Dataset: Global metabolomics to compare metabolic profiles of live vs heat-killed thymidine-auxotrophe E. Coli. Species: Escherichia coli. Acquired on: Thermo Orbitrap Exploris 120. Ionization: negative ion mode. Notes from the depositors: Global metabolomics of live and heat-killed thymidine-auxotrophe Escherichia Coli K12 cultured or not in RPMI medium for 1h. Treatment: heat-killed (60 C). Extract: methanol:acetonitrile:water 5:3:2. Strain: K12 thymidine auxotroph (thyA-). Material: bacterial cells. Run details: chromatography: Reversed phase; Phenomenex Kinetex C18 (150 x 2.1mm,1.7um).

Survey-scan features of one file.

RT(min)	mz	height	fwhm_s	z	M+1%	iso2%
0.05	80.917	9.6e5	3	-	-	-
0.06	80.917	8.8e5	2	-	-	-
0.10	145.963	1.7e6	10	-	-	-
0.11	116.929	1.4e6	5	-	-	-
0.17	78.919	9.3e5	2	-	-	-
0.19	78.919	9.3e5	4	-	-	-
0.19	145.963	1.7e6	3	-	-	-
0.21	80.917	9.8e5	4	-	-	-
0.23	116.929	1.4e6	5	-	-	-
0.23	80.917	9.7e5	2	-	-	-
0.24	78.919	9.1e5	1	-	-	-
0.25	78.919	9.0e5	1	-	-	-
0.28	80.917	9.2e5	2	-	-	-
0.30	80.917	9.2e5	2	-	-	-
0.31	116.929	1.4e6	5	-	-	-
0.33	145.963	1.7e6	10	-	-	-
0.35	116.929	1.4e6	1	-	-	-
0.35	80.917	9.4e5	1	-	-	-
0.37	116.929	1.4e6	5	-	-	-
0.41	78.919	8.8e5	2	-	-	-
0.42	78.919	9.1e5	4	-	-	-
0.42	116.929	1.4e6	2	-	-	-
0.42	80.917	9.2e5	4	-	-	-
0.46	80.917	9.4e5	1	-	-	-
0.48	116.929	1.4e6	5	-	-	-
0.48	235.974	7.1e5	5	-	-	-
0.51	80.917	9.9e5	2	-	-	-
0.52	78.919	9.5e5	4	-	-	-
0.54	116.929	1.5e6	5	-	-	-
0.54	80.917	9.7e5	1	-	-	-
0.56	134.895	2.8e6	1	-	-	-
0.56	78.919	1.1e6	2	-	-	-
0.56	136.892	3.3e6	1	-	-	-
0.56	80.917	1.2e6	2	-	-	-
0.56	176.936	7.1e5	1	-	-	-
0.57	96.970	2.0e7	1	-	-	-
0.57	132.946	6.3e6	1	-	-	-
0.57	196.895	4.5e6	1	-	-	-
0.57	132.030	2.9e6	1	1	6	2
0.57	134.943	2.3e6	1	-	-	-
0.57	78.959	2.1e6	1	-	-	-
0.57	194.946	1.1e6	1	-	-	-
0.57	174.947	1.1e6	1	-	-	-
0.57	188.866	9.8e5	1	-	-	-
0.57	94.925	7.1e5	1	-	-	-
0.57	225.841	6.9e5	1	-	-	-
0.57	134.895	1.2e7	3	-	-	-
0.57	163.840	1.2e7	2	-	-	-
0.57	165.837	1.1e7	2	-	-	-
0.57	162.842	7.8e6	1	1	1	89
0.57	167.834	4.2e6	1	-	-	-
0.57	197.808	3.9e6	3	1	3	45
0.57	136.892	3.7e6	1	-	-	-
0.57	195.811	3.1e6	2	1	3	-
0.57	166.835	2.5e6	1	-	-	-
0.57	146.046	2.3e6	2	1	7	-
0.57	135.895	1.3e6	2	1	7	34
0.57	168.832	1.2e6	1	-	-	-
0.57	166.837	1.2e6	2	-	-	-
0.57	92.928	1.1e6	2	-	-	-
0.57	160.842	1.1e6	1	-	-	-
0.58	80.917	1.3e6	7	-	-	-
0.58	215.067	7.0e5	2	1	9	-
0.58	128.035	1.2e7	2	1	8	1
0.58	227.961	7.1e5	1	-	-	-
0.60	304.034	2.1e6	1	1	9	1
0.60	145.963	2.0e6	17	-	-	-
0.60	104.035	1.4e6	1	1	4	-
0.61	217.048	4.7e6	1	1	8	35
0.62	102.957	1.2e6	1	-	-	-
0.62	305.018	8.2e5	1	1	9	9
0.62	141.017	2.9e7	2	1	4	1
0.62	127.001	1.8e7	2	1	3	1
0.62	181.072	1.4e7	1	1	6	1
0.62	112.986	6.1e6	1	1	2	1
0.62	291.008	4.2e6	2	1	7	-
0.62	373.011	3.1e6	1	1	11	2
0.62	223.020	2.6e6	1	1	7	-
0.62	387.026	2.4e6	1	1	11	-
0.62	358.995	2.1e6	2	1	9	-
0.62	209.004	2.0e6	1	1	5	-
0.62	455.014	1.5e6	1	1	10	-
0.62	469.029	1.1e6	1	1	14	-
0.62	537.017	7.6e5	1	1	16	-
0.62	194.989	7.3e5	2	1	6	-
0.63	305.023	4.0e6	1	1	9	2
0.63	276.992	2.1e6	2	1	7	-
0.63	440.998	1.2e6	1	1	12	-
0.63	344.979	8.2e5	2	1	11	7
0.63	127.001	1.4e7	5	1	4	1
0.64	112.986	5.1e6	2	1	3	-
0.65	141.017	1.2e7	2	-	-	-
0.65	344.040	3.3e6	1	1	11	-
0.65	137.036	2.0e6	1	-	-	-
0.65	366.022	7.0e5	1	-	-	-
0.65	328.045	3.3e6	1	1	10	-
0.66	112.986	3.9e6	2	-	-	-
0.67	141.017	1.1e7	3	1	5	-
0.68	130.944	7.2e5	3	-	-	-
0.71	160.936	8.7e5	3	-	-	-
0.72	116.929	1.5e6	3	-	-	-
0.74	116.929	1.5e6	1	-	-	-
0.76	116.929	1.5e6	4	-	-	-
0.76	80.917	9.3e5	1	-	-	-
0.79	145.963	1.6e6	2	-	-	-
0.80	116.929	1.6e6	4	-	-	-
0.81	145.963	1.7e6	2	-	-	-
0.85	116.929	1.5e6	3	-	-	-
0.85	80.917	9.3e5	2	-	-	-
0.85	235.974	7.5e5	4	-	-	-
0.87	78.919	9.0e5	2	-	-	-
0.90	80.917	9.3e5	4	-	-	-
0.91	116.929	1.5e6	1	-	-	-
0.91	235.974	7.9e5	4	-	-	-
0.92	78.919	9.0e5	2	-	-	-
0.95	80.917	9.6e5	3	-	-	-
0.96	145.963	1.7e6	7	-	-	-
0.99	80.917	9.4e5	3	-	-	-
0.99	235.974	8.4e5	5	1	2	-
1.00	78.919	9.1e5	5	-	-	-
1.02	235.974	7.9e5	2	-	-	-
1.04	80.917	9.4e5	3	-	-	-
1.06	235.974	7.9e5	2	-	-	-
1.06	78.919	8.8e5	1	-	-	-
1.07	116.929	1.4e6	2	-	-	-
1.10	145.963	1.6e6	3	-	-	-
1.10	80.917	9.6e5	5	-	-	-
1.11	235.974	8.2e5	8	-	-	-
1.11	134.895	7.3e5	7	-	-	-
1.11	78.919	9.2e5	4	-	-	-
1.14	78.919	9.0e5	2	-	-	-
1.18	78.919	9.2e5	1	-	-	-
1.19	80.917	9.8e5	2	-	-	-
1.19	145.963	1.7e6	3	-	-	-
1.21	78.919	9.0e5	2	-	-	-
1.21	116.929	1.5e6	9	-	-	-
1.23	80.917	9.2e5	1	-	-	-
1.24	235.974	8.2e5	3	-	-	-
1.27	78.919	9.1e5	3	-	-	-
1.28	80.917	9.6e5	4	-	-	-
1.31	80.917	8.8e5	1	-	-	-
1.32	116.929	1.4e6	2	-	-	-
1.32	235.974	7.9e5	2	-	-	-
1.33	78.919	9.1e5	4	-	-	-
1.37	116.929	1.4e6	4	-	-	-
1.38	80.917	9.6e5	5	-	-	-
1.39	145.963	1.6e6	2	-	-	-
1.39	78.919	8.9e5	2	-	-	-
1.39	235.974	7.9e5	2	-	-	-
1.41	116.929	1.4e6	1	-	-	-
1.45	145.963	1.6e6	6	-	-	-
1.45	116.929	1.4e6	1	-	-	-
1.47	78.919	9.1e5	2	-	-	-
1.47	116.929	1.4e6	2	-	-	-
1.48	235.974	8.6e5	7	-	-	-
1.48	80.917	9.2e5	1	-	-	-
1.49	78.919	8.7e5	3	-	-	-
1.51	116.929	1.5e6	5	-	-	-
1.52	145.963	1.6e6	3	-	-	-
1.53	116.929	1.4e6	3	-	-	-
1.58	78.919	9.0e5	2	-	-	-
1.58	145.963	1.6e6	2	-	-	-
1.61	235.974	9.1e5	4	-	-	-
1.62	78.919	8.9e5	2	-	-	-
1.65	145.963	1.6e6	5	-	-	-
1.67	234.976	9.0e5	63	-	-	-
1.69	235.974	8.8e5	4	1	2	-
1.71	116.929	1.3e6	3	-	-	-
1.73	215.083	7.9e5	1	1	13	-
1.74	145.963	1.7e6	4	-	-	-
1.74	235.974	1.1e6	9	1	6	-
1.74	239.078	4.6e6	1	-	-	-
1.74	168.989	1.2e6	1	1	3	-
1.74	171.103	7.2e5	6	1	10	-
1.75	212.979	7.1e5	1	-	-	-
1.75	215.129	1.2e6	2	1	12	-
1.75	234.976	1.1e6	11	-	-	-
1.76	221.082	2.2e6	2	1	14	-
1.77	145.963	1.9e6	2	-	-	-
1.78	163.061	1.8e6	1	1	5	4
1.78	80.917	1.3e6	29	-	-	-
1.78	127.001	7.9e5	4	-	-	-
1.78	283.119	7.3e7	2	1	15	1
1.78	329.124	5.5e7	2	1	17	2
1.78	319.095	3.9e7	2	1	15	30
1.78	343.140	2.5e7	2	1	17	2
1.78	78.919	1.3e6	7	-	-	-
1.78	346.114	8.0e5	2	1	26	-
1.78	116.929	4.0e6	3	-	-	-
1.78	141.017	8.8e5	6	-	-	-
1.79	353.032	1.9e6	4	1	14	44
1.79	447.187	8.0e5	2	1	27	-
1.79	134.895	9.2e5	6	-	-	-
1.80	163.840	9.9e5	6	-	-	-
1.80	248.080	4.2e6	2	2	28	-
1.80	135.045	1.6e6	2	1	9	-
1.80	300.102	8.5e5	6	-	-	-
1.81	285.083	1.8e7	6	1	7	7
1.81	116.929	4.7e6	1	-	-	-
1.81	299.044	4.1e6	5	-	-	-
1.81	251.096	1.6e6	1	1	10	-
1.81	165.837	1.1e6	8	-	-	-
1.81	187.134	8.5e5	2	-	-	-
1.81	228.161	8.0e5	1	-	-	-
1.81	275.054	1.3e7	6	1	6	39
1.81	276.054	1.2e6	6	1	11	35
1.81	112.986	7.3e5	6	-	-	-
1.82	299.099	1.0e7	6	-	-	-
1.82	141.017	9.8e5	3	-	-	-
1.82	239.078	3.9e7	6	1	7	7
1.82	240.077	3.9e6	6	1	13	6
1.82	286.083	1.6e6	6	1	19	-
1.82	221.067	1.3e6	6	-	-	-
1.82	300.098	8.2e5	6	1	26	-
1.82	301.096	6.9e5	5	-	-	-
1.83	533.224	1.2e6	2	1	26	-
1.83	339.003	9.6e5	5	1	19	-
1.84	116.929	5.9e6	3	-	-	-
1.84	145.963	2.0e6	5	-	-	-
1.85	112.986	7.4e5	8	-	-	-
1.85	242.176	1.5e7	2	1	15	-
1.85	315.181	7.3e5	2	1	17	-
1.87	116.929	6.6e6	2	-	-	-
1.87	619.261	7.4e5	2	1	32	-
1.87	207.106	2.6e6	11	-	-	-
1.87	144.045	9.8e5	1	1	12	-
1.87	136.892	6.8e5	4	-	-	-
1.87	283.104	1.3e6	10	-	-	-
1.88	117.929	7.6e5	4	-	-	-
1.88	243.160	2.4e6	2	1	15	-
1.88	237.098	2.0e6	9	1	9	6
1.88	222.125	1.4e6	10	1	9	-
1.88	345.050	9.3e5	9	-	-	-
1.88	253.145	7.4e5	2	1	19	-
1.89	222.121	7.5e5	11	1	17	-
1.90	161.100	1.0e6	8	-	-	-
1.90	359.066	7.9e5	8	-	-	-
1.91	221.121	1.3e7	11	-	-	-
1.91	116.929	6.3e6	8	-	-	-
1.91	145.963	2.0e6	2	-	-	-
1.92	277.184	2.7e6	2	1	17	5
1.92	215.165	1.4e6	2	1	12	-
1.93	145.963	1.9e6	1	-	-	-
1.93	141.017	1.1e6	14	1	7	-
1.93	211.127	1.1e6	10	1	14	-
1.94	297.153	1.9e7	2	1	16	4
1.94	265.148	9.9e6	1	1	12	4
1.94	213.150	4.2e6	2	1	12	-
1.94	199.134	7.3e5	2	1	13	-
1.94	481.257	3.5e6	2	1	23	5
1.95	291.200	1.5e6	2	1	19	-
1.96	293.176	7.2e6	2	1	16	-
1.96	78.919	1.3e6	8	-	-	-
1.97	311.169	4.9e7	2	1	18	4
1.97	279.164	8.2e5	2	1	22	-
1.97	369.127	7.4e5	2	1	21	39
1.97	411.094	7.3e5	2	1	24	-
1.97	216.854	6.9e5	7	-	-	-
1.97	309.174	2.8e6	1	1	15	9
1.98	495.273	3.2e6	2	1	28	4
1.98	227.165	7.7e5	4	1	18	-
1.98	277.145	1.1e6	2	1	19	-
1.99	353.200	2.8e6	3	1	14	7
2.00	325.184	3.9e7	2	1	18	4
2.00	509.289	1.3e7	3	1	26	4
2.00	421.227	1.0e7	1	1	24	4
2.00	483.273	9.0e6	2	1	25	-
2.00	145.963	2.3e6	4	-	-	-
2.00	293.180	2.1e6	1	1	19	-
2.00	609.214	1.6e6	2	1	34	10
2.00	583.198	9.3e5	2	1	39	-
2.00	397.227	1.0e6	1	-	-	-
2.01	435.234	2.0e6	2	-	-	-
2.01	143.108	1.6e6	2	1	11	-
2.01	365.088	4.1e6	4	-	-	-
2.01	351.073	2.6e6	4	1	17	-
2.01	341.044	1.0e6	3	-	-	-
2.02	134.895	1.2e7	4	-	-	-
2.03	442.241	7.4e5	2	-	-	-
2.03	339.200	2.5e7	2	1	20	4
2.03	239.060	3.8e6	1	-	-	-
2.03	357.123	2.1e6	8	-	-	-
2.03	223.028	1.6e6	1	-	-	-
2.03	366.092	7.1e5	3	-	-	-
2.04	445.187	3.8e8	2	1	27	4
2.04	431.171	1.4e8	2	1	25	4
2.04	116.929	1.0e7	6	-	-	-
2.04	202.079	4.9e6	6	1	18	-
2.04	523.304	3.9e6	2	1	34	11
2.04	473.283	3.3e6	1	1	28	-
2.04	337.206	2.2e6	2	1	14	-
2.04	111.297	1.3e6	2	-	-	-
2.04	771.339	1.0e6	1	1	61	-
2.04	629.327	9.7e5	1	2	52	-
2.04	428.172	8.8e5	2	-	-	-
2.04	421.142	7.0e7	2	1	25	31
2.04	419.151	9.6e6	16	1	15	-
2.04	453.271	7.4e6	15	1	19	9
2.04	429.180	2.6e6	6	1	19	-
2.04	470.261	2.1e6	5	1	22	-
2.04	443.142	1.9e6	4	1	20	14
2.04	383.175	1.7e6	7	-	-	-
2.04	346.177	1.4e6	1	-	-	-
2.04	446.170	1.4e6	6	1	13	-
2.04	366.163	1.0e6	10	1	24	-
2.04	285.207	6.8e5	4	-	-	-
2.05	145.963	2.7e6	8	-	-	-
2.05	485.091	1.4e6	2	1	32	-
2.05	521.220	1.2e6	4	-	-	-
2.05	479.118	1.0e6	5	1	22	-
2.05	311.117	1.0e6	8	-	-	-
2.05	436.241	1.0e6	2	-	-	-
2.05	497.129	9.5e5	2	-	-	-
2.05	365.164	8.8e6	14	1	10	11
2.05	449.249	2.4e6	2	-	-	-
2.05	417.210	8.9e5	2	1	35	-
2.05	642.336	8.4e5	2	2	96	-
2.05	381.232	1.6e6	1	-	-	-
2.05	371.138	1.3e6	9	1	12	-
2.05	243.197	1.2e6	2	1	18	-
2.05	443.196	1.2e6	7	1	15	-
2.05	347.094	8.6e5	12	-	-	-
2.05	511.304	7.3e5	2	1	37	-
2.06	239.129	1.6e6	1	1	21	-
2.06	449.751	8.4e5	2	-	-	-
2.07	136.892	4.1e6	2	-	-	-
2.07	469.282	9.1e5	14	-	-	-
2.08	377.299	1.4e6	8	-	-	-
2.08	366.221	9.9e5	10	-	-	-
2.09	80.917	1.3e6	8	-	-	-
2.09	543.296	6.9e5	1	-	-	-
2.10	157.123	1.5e7	2	1	9	-
2.10	424.247	8.9e6	2	1	17	-
2.10	487.419	4.3e6	2	1	30	-
2.10	136.892	4.1e6	5	-	-	-
2.10	463.328	1.8e6	2	1	26	-
2.10	473.218	9.0e5	2	1	32	-
2.10	550.188	1.2e6	4	1	30	-
2.11	255.197	1.9e6	2	-	-	-
2.11	859.538	7.2e5	4	-	-	-
2.12	211.134	3.2e6	2	1	18	-
2.13	389.273	1.3e6	17	-	-	-
2.13	80.917	1.1e6	2	-	-	-
2.13	313.239	1.1e6	2	1	24	-
2.14	450.263	7.3e7	4	1	24	3
2.14	901.532	2.6e6	4	1	46	14
2.14	858.535	1.5e6	4	-	-	-
2.14	508.221	8.4e5	4	-	-	-
2.15	221.121	9.4e5	13	-	-	-
2.15	412.171	6.8e5	7	-	-	-
2.15	315.254	1.2e7	2	1	21	-
2.15	351.231	2.8e6	2	1	17	33
2.16	257.176	1.7e7	1	1	15	-
2.16	587.471	3.9e6	2	1	37	-
2.16	563.381	1.6e6	1	1	35	-
2.16	347.262	8.7e5	15	-	-	-
2.16	243.197	8.4e5	2	-	-	-
2.17	403.289	1.9e6	14	-	-	-
2.18	313.079	2.3e6	1	-	-	-
2.18	116.929	4.0e6	2	-	-	-
2.19	171.139	1.5e7	2	1	13	-
2.19	501.435	4.5e6	2	1	42	7
2.19	477.344	1.9e6	2	1	25	6
2.19	135.895	1.6e6	49	-	-	-
2.19	465.307	2.1e6	8	1	31	-
2.19	450.297	7.4e5	9	-	-	-
2.19	351.203	2.8e7	14	1	14	2
2.19	376.297	1.8e7	19	-	-	-
2.19	421.149	2.9e6	13	-	-	-
2.19	352.202	1.3e6	17	-	-	-
2.19	467.232	7.7e5	14	-	-	-
2.19	703.600	7.5e5	1	-	-	-
2.20	411.170	4.6e6	15	-	-	-
2.20	306.201	4.3e6	13	-	-	-
2.20	361.278	3.3e6	14	-	-	-
2.20	468.290	3.1e6	19	-	-	-
2.20	391.289	1.0e6	17	1	29	-
2.20	594.376	7.3e5	12	-	-	-
2.20	464.278	7.0e7	4	1	24	3
2.20	391.315	6.6e6	16	1	11	-
2.20	366.222	5.0e6	9	1	16	-
2.20	271.228	2.6e6	3	1	17	-
2.20	306.197	2.2e6	13	1	22	19
2.20	929.564	2.0e6	2	1	67	-
2.20	389.296	1.8e6	10	-	-	-
2.20	451.291	1.4e6	12	-	-	-
2.20	426.187	1.2e6	7	1	16	-
2.20	564.204	1.1e6	4	-	-	-
2.20	873.554	8.8e5	5	1	33	-
2.20	405.304	8.3e5	15	-	-	-
2.20	522.237	7.4e5	4	1	30	-
2.21	136.892	3.7e6	2	-	-	-
2.21	283.264	1.1e6	31	-	-	-
2.21	377.299	2.0e6	15	1	12	-
2.21	233.061	1.5e6	2	-	-	-
2.21	327.254	8.0e5	2	1	30	-
2.21	521.387	7.9e5	11	-	-	-
2.22	134.895	6.6e6	1	-	-	-
2.22	202.079	4.2e6	9	-	-	-
2.22	687.579	3.1e6	14	1	51	11
